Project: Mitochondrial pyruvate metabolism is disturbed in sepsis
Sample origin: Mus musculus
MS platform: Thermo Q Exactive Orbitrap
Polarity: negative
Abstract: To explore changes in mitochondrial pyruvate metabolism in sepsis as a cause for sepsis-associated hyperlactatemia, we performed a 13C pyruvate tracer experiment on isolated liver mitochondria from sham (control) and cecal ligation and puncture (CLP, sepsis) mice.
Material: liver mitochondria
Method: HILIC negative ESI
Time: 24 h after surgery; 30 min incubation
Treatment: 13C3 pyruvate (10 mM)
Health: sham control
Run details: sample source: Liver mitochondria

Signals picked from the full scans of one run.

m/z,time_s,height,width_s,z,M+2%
165.041,1785,7.7e5,13,-,-
99.009,1785,7.3e5,7,-,-
503.264,1785,6.2e5,12,-,-
557.279,1785,8.3e5,13,-,-
326.186,1786,4.4e6,13,1,-
295.226,1787,7.9e6,12,1,-
360.227,1787,6.2e5,12,-,-
413.300,1789,1.2e7,14,1,3
327.178,1789,1.1e6,12,-,-
192.139,1789,5.4e5,33,-,-
435.358,1789,5.2e5,17,-,-
139.076,1789,1.8e6,14,-,-
206.162,1789,7.6e5,14,-,-
389.256,1790,1.6e6,13,1,36
453.332,1792,1.8e6,14,1,-
414.284,1792,8.0e5,21,-,-
249.185,1792,5.3e6,12,1,-
621.304,1792,1.2e6,13,-,-
376.260,1792,4.9e5,12,-,-
100.933,1793,1.1e7,43,-,-
330.227,1793,1.2e6,16,1,-
99.009,1793,8.6e5,16,-,-
407.290,1793,6.0e5,19,-,-
227.212,1793,5.9e5,18,-,-
399.285,1795,1.0e6,18,-,-
320.198,1795,7.7e5,15,-,-
415.258,1795,5.0e5,13,-,-
433.306,1797,1.8e6,14,-,-
297.253,1797,6.4e5,14,-,-
461.151,1798,4.4e6,70,1,14
397.305,1798,1.7e6,16,1,-
485.359,1798,1.4e6,12,1,-
301.058,1799,5.5e5,42,-,-
533.288,1799,5.9e5,12,-,-
337.203,1800,1.1e7,12,1,-
296.221,1800,2.7e6,14,1,-
401.129,1801,2.4e6,69,-,-
468.351,1801,4.6e5,21,-,-
402.284,1801,4.6e5,45,-,-
299.257,1801,1.9e6,18,1,-
407.326,1801,8.8e5,37,1,-
550.458,1801,7.0e5,12,1,-
434.309,1801,5.1e5,14,-,-
571.289,1802,4.4e6,11,1,7
467.348,1803,1.4e6,23,-,-
342.263,1803,1.2e6,13,1,-
271.227,1804,1.3e7,13,-,-
483.343,1805,9.0e5,51,1,-
557.288,1805,7.3e5,20,1,-
437.106,1806,1.1e6,43,-,-
439.103,1806,4.9e5,41,-,-
424.305,1806,4.7e5,18,-,-
356.234,1806,4.7e5,13,-,-
380.279,1806,5.7e6,13,1,-
272.230,1806,2.1e6,13,-,-
531.317,1806,5.9e5,12,-,-
385.341,1806,4.6e5,25,-,-
505.301,1807,1.2e6,11,1,-
434.236,1807,9.7e5,12,-,-
269.186,1807,4.7e5,12,-,-
376.268,1807,1.8e6,16,-,-
339.197,1808,1.3e7,13,-,-
284.222,1808,1.0e7,28,1,-
345.241,1808,4.3e6,12,1,-
483.272,1808,9.8e5,11,-,-
341.193,1808,6.1e5,13,-,-
509.288,1809,1.0e7,12,1,-
299.232,1809,3.5e6,12,1,-
424.341,1809,9.8e5,22,-,-
369.274,1810,2.8e6,14,1,-
496.267,1810,1.2e6,12,-,-
381.229,1810,7.6e6,10,1,4
340.201,1811,2.5e6,13,-,-
429.296,1811,1.2e6,14,1,-
653.300,1811,5.6e5,9,-,-
511.294,1811,5.1e5,12,-,-
142.123,1813,3.8e6,15,1,-
197.154,1813,1.7e6,13,-,-
351.252,1813,1.6e6,13,1,-
386.289,1813,1.2e6,14,-,-
588.466,1813,6.8e5,81,-,-
354.262,1814,1.4e7,13,1,3
321.241,1814,1.8e6,12,1,-
405.286,1814,1.0e6,12,1,-
368.279,1814,9.6e5,28,-,-
597.304,1814,2.6e6,12,1,-
405.310,1815,5.7e5,12,-,-
393.293,1815,5.1e5,10,-,-
340.283,1815,4.7e5,14,-,-
686.538,1815,4.7e5,13,-,-
376.260,1815,1.9e6,13,1,36
393.310,1815,1.8e6,15,1,-
370.342,1815,6.3e5,16,-,-
431.367,1815,5.3e5,16,-,-
366.263,1815,5.1e5,27,-,-
425.256,1816,4.3e6,10,1,-
99.009,1816,7.7e5,13,-,-
319.226,1817,1.4e6,16,1,-
275.200,1817,7.1e5,14,-,-
559.304,1817,6.5e5,10,-,-
